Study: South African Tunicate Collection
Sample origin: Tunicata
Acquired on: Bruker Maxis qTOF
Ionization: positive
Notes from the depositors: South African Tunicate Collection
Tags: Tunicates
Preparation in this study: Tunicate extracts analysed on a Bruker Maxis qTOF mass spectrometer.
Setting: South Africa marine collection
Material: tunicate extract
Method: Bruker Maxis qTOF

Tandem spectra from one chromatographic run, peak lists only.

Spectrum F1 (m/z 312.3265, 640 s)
97.102		6
134.097		6
143.076		6
149.060		16
171.119		5
173.849		6
191.102		7
193.114		6
209.119		12
237.114		17
238.114		8
255.122		6
310.290		8
312.326		100

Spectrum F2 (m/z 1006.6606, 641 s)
184.082		43
219.171		32
259.171		37
327.221		41
377.191		34
433.249		44
471.232		33
487.196		69
591.380		57
599.304		85
635.253		56
765.383		33
1003.723		39
1006.669		100

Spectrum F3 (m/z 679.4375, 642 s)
175.075		12
193.086		23
195.104		8
215.071		8
219.069		8
221.081		11
233.079		13
237.076		15
239.092		32
279.084		13
505.274		13
677.425		100
677.496		52
679.438		76

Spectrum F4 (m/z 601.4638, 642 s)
145.182		8
184.080		8
244.135		7
276.158		10
304.154		10
322.165		14
405.333		7
434.288		13
474.322		9
598.409		8
598.509		11
599.416		10
599.447		14
601.464		100

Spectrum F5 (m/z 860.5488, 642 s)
184.073		11
332.191		11
360.177		16
377.194		9
378.188		9
390.188		8
592.394		10
738.506		9
798.510		14
800.517		15
802.544		10
804.526		8
858.530		69
860.553		100

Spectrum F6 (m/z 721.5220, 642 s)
184.071		21
185.074		10
194.127		6
230.053		6
325.274		6
333.170		9
360.334		6
525.279		6
577.531		7
608.347		9
718.448		9
718.559		8
719.473		27
721.522		100

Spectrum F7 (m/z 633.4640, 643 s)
156.076		6
279.134		8
305.162		5
348.201		5
391.256		6
407.179		5
409.175		5
455.339		5
503.302		6
519.302		7
521.303		13
577.452		10
631.420		12
633.468		100

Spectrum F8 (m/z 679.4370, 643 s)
175.077		10
205.087		15
211.099		9
221.082		18
239.092		28
240.093		12
279.084		13
505.277		8
619.421		11
676.480		8
677.426		77
677.495		100
677.585		14
679.439		84

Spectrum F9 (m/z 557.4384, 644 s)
147.122		4
186.098		4
223.211		3
226.253		4
270.279		5
283.259		4
399.308		6
421.829		3
554.379		4
554.489		3
554.553		4
555.369		12
555.551		10
557.439		100

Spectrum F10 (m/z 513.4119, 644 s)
212.124		1
389.102		2
408.249		2
510.836		1
511.388		2
513.413		100

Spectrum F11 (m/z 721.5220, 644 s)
111.118		5
184.074		14
186.131		5
260.240		5
335.338		5
395.195		5
509.330		5
708.531		5
717.560		6
718.455		10
718.535		6
719.465		13
719.598		5
721.522		100

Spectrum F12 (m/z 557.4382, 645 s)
223.206		7
226.250		10
270.282		6
284.291		13
285.289		5
311.295		16
387.699		7
537.534		6
539.420		6
554.553		11
555.363		14
555.418		8
555.552		11
557.440		100

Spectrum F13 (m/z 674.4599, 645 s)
193.085		14
220.134		12
237.076		10
239.091		13
265.139		8
279.087		8
294.135		23
335.222		22
338.341		10
421.259		28
478.322		12
672.448		10
672.535		10
674.461		100

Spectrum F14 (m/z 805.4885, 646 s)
149.060		36
163.111		40
184.075		82
415.176		99
416.180		41
471.237		90
472.242		48
527.300		100
528.298		35
581.237		32
637.302		36
693.367		55
694.368		35
731.415		33

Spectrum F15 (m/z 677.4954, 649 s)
137.095		2
215.092		2
239.094		3
288.125		2
292.151		2
293.174		3
294.138		5
335.220		3
391.285		4
421.258		2
477.321		3
674.462		17
675.464		12
677.496		100

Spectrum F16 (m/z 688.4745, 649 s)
187.075		11
205.087		47
223.097		13
233.082		23
251.092		100
252.095		14
269.102		27
325.163		15
519.293		28
576.351		13
631.415		24
632.421		12
686.460		27
688.475		69

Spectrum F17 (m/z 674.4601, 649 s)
250.146		9
293.174		15
294.135		23
309.125		9
325.160		12
335.213		13
391.279		10
421.256		15
477.324		14
529.380		14
655.520		12
671.453		13
672.534		25
674.460		100

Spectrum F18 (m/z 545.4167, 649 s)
147.125		3
155.069		3
158.105		2
171.075		3
293.138		6
333.175		3
361.200		3
419.270		9
420.280		4
460.340		3
543.395		3
543.522		5
545.418		100

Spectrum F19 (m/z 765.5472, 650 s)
184.074		51
288.159		12
306.177		10
323.166		8
334.165		15
389.208		8
408.228		9
421.257		9
430.298		12
468.264		9
607.433		9
705.537		9
762.589		13
765.547		100

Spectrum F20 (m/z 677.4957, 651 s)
166.099		3
199.094		2
211.092		2
250.146		4
251.146		2
287.140		2
293.173		3
294.135		2
421.247		2
477.329		2
674.459		14
674.539		3
675.470		8
677.496		100

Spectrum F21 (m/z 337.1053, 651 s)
256.274		3
284.297		3
303.298		3
304.302		5
335.122		3
335.181		3
337.105		100

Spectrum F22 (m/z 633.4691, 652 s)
113.055		1
143.065		2
155.066		3
171.062		2
196.108		1
200.104		2
215.086		1
230.122		1
243.119		2
259.123		1
507.325		1
631.403		1
631.524		1
633.470		100

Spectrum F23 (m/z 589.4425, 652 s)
127.040		2
137.064		2
165.056		3
186.092		2
193.049		4
211.061		6
294.137		4
307.124		3
335.218		5
419.241		3
420.244		3
479.260		3
531.369		3
589.444		100

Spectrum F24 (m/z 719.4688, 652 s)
170.090		5
184.074		13
185.081		6
264.270		5
421.145		4
495.220		5
589.333		6
607.342		19
608.345		12
699.558		6
715.538		5
716.565		6
717.555		6
719.469		100

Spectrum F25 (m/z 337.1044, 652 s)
135.084		6
196.111		6
256.264		5
270.084		6
303.302		4
319.300		8
321.317		10
335.175		5
335.297		8
335.322		6
337.106		100

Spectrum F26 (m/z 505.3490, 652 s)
184.080		9
227.175		8
243.126		5
281.043		7
281.113		11
393.210		8
394.227		10
485.818		6
502.393		19
503.335		6
503.400		6
503.409		9
503.495		5
505.351		100

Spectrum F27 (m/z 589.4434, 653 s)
165.061		2
186.084		2
193.054		2
211.059		3
215.087		3
243.120		2
307.120		2
391.212		3
419.242		2
420.236		3
463.302		2
531.360		3
587.408		2
589.445		100

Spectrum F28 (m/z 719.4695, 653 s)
184.075		35
185.079		5
245.080		7
495.231		7
533.276		9
534.273		5
589.329		10
607.346		17
608.355		11
609.352		8
663.457		6
716.552		6
717.503		9
719.469		100

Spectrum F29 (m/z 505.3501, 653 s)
159.113		10
169.052		18
243.119		19
263.177		11
267.125		10
281.041		7
395.231		12
483.814		7
502.386		10
503.323		13
503.401		13
503.449		8
503.557		11
505.348		100

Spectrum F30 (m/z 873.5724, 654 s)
184.072		9
317.178		8
326.175		12
344.186		21
345.193		14
354.165		9
373.180		10
390.194		11
391.186		9
752.504		8
812.532		18
813.558		12
814.565		23
873.563		100

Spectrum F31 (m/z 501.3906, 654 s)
141.055		12
169.051		14
185.045		9
187.059		6
192.171		5
241.107		9
243.123		12
245.111		7
249.119		8
290.147		11
408.281		7
443.388		7
499.415		12
501.389		100

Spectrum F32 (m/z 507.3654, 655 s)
225.077		4
288.810		3
308.803		3
354.813		5
395.812		3
441.350		3
467.805		3
485.809		5
505.292		4
505.352		7
507.366		100

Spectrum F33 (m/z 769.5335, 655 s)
184.074		52
261.147		12
316.159		14
334.164		12
421.259		22
422.260		16
430.297		33
477.320		15
486.363		12
605.405		32
606.406		17
712.483		15
714.487		19
769.534		100

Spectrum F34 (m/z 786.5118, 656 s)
184.074		26
282.149		12
300.163		9
318.172		22
328.155		8
346.168		32
364.177		8
531.293		7
593.419		10
666.470		8
726.489		22
727.521		8
728.526		8
786.511		100

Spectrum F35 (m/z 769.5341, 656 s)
184.074		43
270.148		10
334.169		16
336.221		11
389.203		11
421.257		29
477.320		12
515.344		11
605.403		39
709.520		12
713.474		11
751.560		10
766.560		13
769.536		100

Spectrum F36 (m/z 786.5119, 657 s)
184.074		10
300.160		10
318.171		7
328.157		9
346.166		20
347.168		5
364.179		6
554.343		5
614.362		6
666.472		9
674.387		6
726.489		19
727.502		9
786.512		100

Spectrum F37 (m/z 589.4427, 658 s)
107.079		2
156.076		3
162.077		3
197.229		3
209.079		3
211.069		3
250.178		6
463.305		4
479.257		3
503.348		3
587.166		2
587.417		3
587.538		2
589.442		100

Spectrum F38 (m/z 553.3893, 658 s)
126.070		5
195.151		5
270.300		8
283.285		4
284.294		4
503.827		5
537.539		5
550.619		9
550.877		3
551.374		9
551.626		5
553.389		100

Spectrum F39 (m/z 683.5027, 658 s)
290.137		24
309.154		12
420.275		14
494.346		15
514.318		21
519.367		49
520.368		12
572.376		13
574.337		15
609.432		12
626.449		19
628.457		36
642.353		18
683.497		100

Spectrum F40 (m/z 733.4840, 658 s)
184.073		25
279.087		10
318.298		13
449.216		18
509.234		10
561.336		17
563.525		11
621.361		11
673.467		12
685.313		9
730.520		19
730.616		11
731.533		20
733.487		100

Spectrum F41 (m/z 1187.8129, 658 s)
600.419		4
601.420		4
602.438		22
603.440		11
605.401		100
606.406		34
607.409		22
608.420		4

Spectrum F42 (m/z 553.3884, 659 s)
109.101		5
226.258		8
254.289		6
270.287		14
282.279		5
298.314		8
311.291		11
373.234		6
385.205		6
550.627		8
551.369		12
551.628		21
551.706		7
553.388		100

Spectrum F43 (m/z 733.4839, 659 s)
184.075		17
279.084		11
297.102		9
323.110		7
449.217		9
561.340		23
562.344		8
605.454		7
619.404		7
621.362		12
673.462		18
730.523		26
731.522		14
733.485		100

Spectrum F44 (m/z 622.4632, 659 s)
109.104		6
123.119		5
306.176		6
495.339		7
553.406		4
606.114		6
619.412		11
620.410		8
620.444		12
620.502		6
620.607		4
622.465		100

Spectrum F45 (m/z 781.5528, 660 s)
184.073		23
272.165		15
282.150		19
300.160		32
318.170		30
328.157		22
346.165		100
364.175		22
420.240		32
614.367		28
666.468		16
726.492		58
779.563		25
781.564		19

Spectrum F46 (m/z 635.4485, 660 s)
285.010		3
303.192		3
391.192		3
393.189		2
409.181		4
410.186		4
505.317		3
521.306		9
522.310		8
523.282		2
523.323		14
525.317		3
633.436		54
635.449		100

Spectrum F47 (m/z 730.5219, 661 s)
146.113		26
207.101		24
251.092		33
279.086		52
297.096		64
449.213		44
506.275		25
561.341		100
562.341		26
603.347		25
621.361		40
673.466		37
728.498		31
730.522		69

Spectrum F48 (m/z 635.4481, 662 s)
103.070		5
179.180		5
235.017		5
363.216		5
409.187		9
410.178		6
508.903		5
521.310		18
523.320		19
524.329		5
632.462		8
633.302		5
633.437		73
635.447		100

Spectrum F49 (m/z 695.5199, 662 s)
228.138		28
246.151		21
256.135		48
274.146		55
292.154		33
302.141		43
320.149		100
394.221		21
416.205		23
506.347		25
528.328		72
588.352		29
640.454		75
692.518		18

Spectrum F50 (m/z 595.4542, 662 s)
122.099		6
133.101		7
234.109		8
264.126		6
266.995		6
282.137		11
285.012		7
298.088		8
299.065		12
336.182		6
338.194		6
355.065		10
593.379		9
595.454		100

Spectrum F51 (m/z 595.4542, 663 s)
184.231		4
223.068		4
297.085		5
299.066		7
301.051		5
302.072		5
313.204		7
350.126		6
357.075		5
376.170		6
406.183		5
488.297		9
592.368		7
595.455		100

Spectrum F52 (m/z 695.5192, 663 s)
228.140		20
256.135		52
274.145		38
292.155		36
302.141		31
320.150		100
394.225		29
416.206		26
445.258		26
506.348		49
528.332		78
588.352		50
640.456		86
693.468		26

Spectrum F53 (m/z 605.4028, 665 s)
199.096		11
204.137		7
207.065		8
215.093		9
225.076		25
350.196		7
379.198		7
433.252		13
519.367		23
520.372		11
545.372		10
602.446		25
603.461		100
605.404		83

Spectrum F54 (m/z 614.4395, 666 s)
372.179		3
390.191		11
391.192		4
446.253		3
502.315		27
503.317		9
504.319		2
558.370		1
614.440		100

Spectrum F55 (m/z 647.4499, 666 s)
293.064		1
311.076		2
316.194		2
337.106		1
405.190		4
423.197		8
425.198		1
517.310		3
535.323		14
536.326		5
537.335		1
645.315		2
645.494		2
647.451		100

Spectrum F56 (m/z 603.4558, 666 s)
177.088		8
193.119		5
207.069		7
225.077		6
337.228		5
378.177		7
408.772		5
463.305		6
519.365		4
520.354		5
560.430		5
601.469		8
601.554		5
603.457		100

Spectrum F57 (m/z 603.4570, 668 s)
135.085		5
156.077		6
207.067		5
225.075		12
336.173		6
346.705		7
433.259		5
445.685		6
545.447		6
546.405		5
600.430		8
601.459		14
603.457		100

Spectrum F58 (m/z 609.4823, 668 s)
147.118		11
174.130		11
177.128		12
202.121		15
204.139		33
230.116		12
276.124		48
294.135		36
350.197		61
351.200		12
390.188		34
406.257		20
462.320		12
502.312		100

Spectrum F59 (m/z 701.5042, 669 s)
184.073		7
256.136		7
274.142		11
320.148		15
375.187		11
459.315		24
460.313		7
488.302		7
505.320		7
528.329		7
589.380		16
590.383		9
640.453		13
701.505		100

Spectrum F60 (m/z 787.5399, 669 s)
184.070		8
273.144		7
305.151		12
318.169		8
319.164		8
323.157		11
346.166		16
705.537		19
726.490		8
727.516		17
728.525		11
784.551		10
784.615		9
787.541		100

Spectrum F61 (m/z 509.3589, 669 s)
275.798		11
283.184		7
341.003		8
354.822		9
397.224		8
397.274		7
398.239		9
467.803		9
470.340		6
485.812		7
506.904		8
507.329		7
507.492		6
509.359		100

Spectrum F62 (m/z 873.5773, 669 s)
344.192		10
390.199		8
405.243		7
406.239		7
490.283		7
507.305		7
580.417		7
619.426		8
679.438		8
791.567		9
792.582		7
813.557		29
814.562		16
873.573		100

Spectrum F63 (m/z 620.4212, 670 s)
148.118		14
161.059		19
181.051		24
207.065		26
253.069		45
271.080		30
395.164		13
505.316		16
507.293		60
508.296		17
617.448		36
618.453		16
618.885		13
620.420		100

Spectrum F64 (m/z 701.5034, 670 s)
230.152		6
247.134		6
256.133		10
274.145		11
320.151		10
431.256		5
432.240		7
459.320		21
460.315		11
487.311		8
528.317		6
589.377		13
640.461		8
701.504		100

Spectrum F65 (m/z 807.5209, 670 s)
184.073		31
247.101		10
269.075		9
293.105		16
311.114		22
362.166		9
625.512		9
633.358		8
635.395		8
695.399		7
745.487		8
747.501		19
805.506		56
807.520		100

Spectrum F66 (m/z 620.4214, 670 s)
161.057		20
163.077		36
179.075		17
181.050		28
207.066		26
209.084		17
253.072		50
271.081		25
337.096		20
395.171		19
453.253		17
495.322		21
507.292		85
620.430		100

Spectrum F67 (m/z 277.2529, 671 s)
136.090		8
137.094		16
149.022		7
149.094		6
171.033		7
194.152		6
212.014		6
236.057		6
254.058		9
275.157		14
275.241		19
277.255		100

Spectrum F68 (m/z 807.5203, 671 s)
184.074		35
247.094		8
265.104		9
275.091		13
293.104		24
309.095		9
311.112		17
312.119		10
687.474		8
695.389		8
746.478		9
747.499		16
805.505		34
807.519		100

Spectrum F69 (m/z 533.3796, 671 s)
223.093		10
274.796		6
279.152		6
282.277		16
329.214		17
378.290		9
471.792		13
473.365		6
489.816		13
530.287		7
530.348		6
531.394		17
531.468		14
533.381		100

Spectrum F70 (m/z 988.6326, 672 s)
341.201		9
368.183		8
386.193		8
414.193		8
415.193		9
432.199		24
435.184		8
925.616		9
928.611		12
929.613		11
932.607		9
985.635		11
986.617		42
988.630		100

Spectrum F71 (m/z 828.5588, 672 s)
99.083		8
302.192		8
305.183		7
365.171		7
372.017		7
374.160		9
504.301		7
519.367		9
656.405		7
657.411		10
728.513		7
768.533		29
825.534		8
828.551		100

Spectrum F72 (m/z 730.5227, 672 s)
233.082		27
262.252		20
279.083		40
297.099		35
449.212		25
548.499		28
561.337		100
618.387		20
621.360		38
673.462		68
674.468		40
727.481		23
728.510		31
730.522		66

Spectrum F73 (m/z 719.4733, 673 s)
184.072		12
221.086		9
233.122		5
264.269		5
282.101		6
348.148		6
366.228		6
412.228		7
506.352		8
507.347		6
607.350		11
658.458		11
663.455		6
719.472		100

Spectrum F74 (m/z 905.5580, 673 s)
303.116		22
309.132		16
321.134		30
331.111		17
349.131		25
350.134		17
369.161		14
406.188		22
790.468		27
845.539		21
901.603		25
902.596		85
903.597		56
905.558		100

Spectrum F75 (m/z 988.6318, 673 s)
375.136		10
386.197		8
394.150		6
414.195		9
430.185		6
432.204		12
818.526		7
928.595		22
928.608		9
930.596		6
984.666		11
985.632		11
986.618		12
988.631		100

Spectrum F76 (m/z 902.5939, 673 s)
303.124		18
321.136		25
331.117		14
349.127		31
388.172		11
406.191		18
734.422		11
840.580		11
843.578		18
845.544		13
847.573		13
899.594		34
900.592		72
902.597		100

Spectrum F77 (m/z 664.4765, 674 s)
216.134		8
278.136		12
334.198		13
336.218		11
380.207		18
396.234		9
440.229		28
492.330		9
506.357		7
552.351		21
601.437		8
622.476		8
661.478		10
664.479		100

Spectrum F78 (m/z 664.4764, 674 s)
128.040		10
216.140		12
232.132		14
324.146		18
336.221		12
380.199		10
396.236		11
492.341		12
494.354		9
553.368		9
661.460		14
661.501		23
662.479		14
664.477		100

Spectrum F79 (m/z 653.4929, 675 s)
117.087		9
137.133		8
212.167		9
251.089		8
279.081		11
297.101		16
298.101		15
312.270		9
337.107		20
386.376		8
580.483		9
650.465		12
651.553		17
653.493		100

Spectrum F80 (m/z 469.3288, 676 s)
329.165		6
357.177		6
451.422		5
467.365		10
469.328		100

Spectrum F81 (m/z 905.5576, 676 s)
303.126		11
331.116		17
342.172		11
349.129		27
367.139		21
406.190		13
785.516		10
842.573		21
845.538		19
846.540		11
901.590		9
902.595		100
903.601		57
905.560		97

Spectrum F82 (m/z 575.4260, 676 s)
177.171		5
237.146		7
253.140		9
295.189		30
313.169		4
323.295		4
376.827		6
461.778		7
491.764		6
532.381		7
572.431		5
572.503		8
573.430		10
575.426		100

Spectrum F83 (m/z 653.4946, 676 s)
91.059		7
233.086		11
279.084		5
297.101		10
300.285		6
337.106		10
338.199		8
469.331		10
650.451		5
651.318		5
651.470		5
651.566		16
651.637		5
653.493		100

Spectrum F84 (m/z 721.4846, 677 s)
193.084		8
221.080		10
265.070		7
267.086		24
268.086		9
285.100		9
348.146		9
549.345		8
607.347		12
661.465		11
662.471		8
719.469		86
719.613		8
721.485		100

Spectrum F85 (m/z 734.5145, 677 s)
184.073		8
215.150		7
279.078		7
348.180		8
364.167		8
404.252		8
492.329		9
493.327		9
561.348		12
590.421		9
622.393		17
623.388		9
673.462		10
734.512		100

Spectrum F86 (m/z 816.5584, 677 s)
184.074		20
231.101		17
249.113		14
259.096		17
277.106		14
305.101		29
323.113		50
324.116		20
756.543		17
757.540		13
759.495		21
813.558		36
814.558		54
816.557		100

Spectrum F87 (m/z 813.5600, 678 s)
184.073		15
231.105		17
259.099		12
277.110		19
323.113		12
334.168		14
644.432		19
702.417		16
754.543		13
756.533		25
759.508		14
811.524		14
811.582		14
813.557		100

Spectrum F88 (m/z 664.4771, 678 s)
133.107		9
260.130		15
278.143		19
290.209		10
334.201		12
380.205		14
436.269		9
550.375		15
551.367		9
552.355		19
553.356		10
661.483		14
662.492		54
664.478		100

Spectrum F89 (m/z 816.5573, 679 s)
259.098		25
277.107		22
283.115		17
287.091		17
305.105		19
323.114		39
324.114		15
647.382		19
756.538		16
759.504		30
761.509		15
813.562		28
814.555		38
816.559		100

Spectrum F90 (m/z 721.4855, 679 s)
221.081		19
222.086		11
237.078		11
249.074		25
267.087		30
268.099		12
285.097		16
661.467		13
662.488		14
663.450		11
706.547		11
718.488		19
719.468		64
721.483		100

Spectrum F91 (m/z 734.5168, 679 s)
184.071		12
233.085		8
348.188		9
376.174		20
474.299		8
492.325		16
511.361		9
561.356		8
622.388		8
623.390		9
654.945		8
731.419		9
732.428		12
734.517		100
